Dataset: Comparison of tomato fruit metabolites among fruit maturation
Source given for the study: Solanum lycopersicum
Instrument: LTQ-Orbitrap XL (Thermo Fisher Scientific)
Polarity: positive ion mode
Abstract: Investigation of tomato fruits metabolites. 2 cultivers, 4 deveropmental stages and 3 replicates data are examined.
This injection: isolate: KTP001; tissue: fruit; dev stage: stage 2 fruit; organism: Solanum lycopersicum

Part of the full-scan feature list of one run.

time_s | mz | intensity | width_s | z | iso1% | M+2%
1380 | 578.107 | 4.1e4 | 19 | - | - | -
1380 | 190.069 | 4.1e4 | 22 | - | - | -
1380 | 190.053 | 3.9e4 | 33 | - | - | -
1380 | 327.055 | 3.8e4 | 9 | - | - | -
1380 | 190.058 | 3.6e4 | 33 | - | - | -
1380 | 133.050 | 3.4e4 | 6 | - | - | -
1382 | 163.060 | 2.4e5 | 12 | - | - | -
1382 | 259.081 | 1.1e5 | 12 | 1 | 20 | -
1382 | 115.039 | 1.1e5 | 10 | - | - | -
1382 | 473.754 | 8.7e4 | 13 | 2 | 80 | -
1382 | 487.166 | 7.8e4 | 10 | 1 | 21 | -
1382 | 327.060 | 7.5e4 | 11 | - | - | -
1382 | 576.301 | 7.1e4 | 7 | - | - | -
1382 | 407.733 | 6.7e4 | 12 | 2 | 45 | -
1382 | 565.771 | 6.4e4 | 7 | 2 | 48 | -
1382 | 123.173 | 5.3e4 | 10 | - | - | -
1382 | 578.121 | 4.4e4 | 21 | - | - | -
1382 | 619.208 | 3.9e4 | 12 | - | - | -
1382 | 889.240 | 3.9e4 | 9 | - | - | -
1382 | 190.040 | 3.6e4 | 22 | - | - | -
1382 | 190.072 | 3.6e4 | 31 | - | - | -
1382 | 388.163 | 3.4e4 | 7 | - | - | -
1382 | 326.706 | 3.3e4 | 12 | - | - | -
1382 | 190.079 | 3.2e4 | 30 | - | - | -
1382 | 488.759 | 3.2e4 | 12 | - | - | -
1383 | 190.055 | 4.2e4 | 28 | - | - | -
1383 | 818.413 | 3.7e4 | 20 | - | - | -
1383 | 190.048 | 3.6e4 | 22 | - | - | -
1384 | 367.112 | 5.7e4 | 7 | - | - | -
1384 | 149.023 | 4.7e4 | 130 | - | - | -
1384 | 821.288 | 3.2e4 | 14 | - | - | -
1386 | 701.279 | 6.5e4 | 9 | - | - | -
1386 | 359.126 | 5.3e4 | 10 | - | - | -
1386 | 724.355 | 4.6e4 | 9 | - | - | -
1386 | 733.217 | 4.4e4 | 9 | - | - | -
1386 | 235.176 | 4.0e4 | 12 | - | - | -
1386 | 274.165 | 3.7e4 | 40 | - | - | -
1386 | 269.175 | 3.3e4 | 26 | - | - | -
1386 | 811.919 | 3.2e4 | 17 | - | - | -
1387 | 578.001 | 4.3e4 | 18 | - | - | -
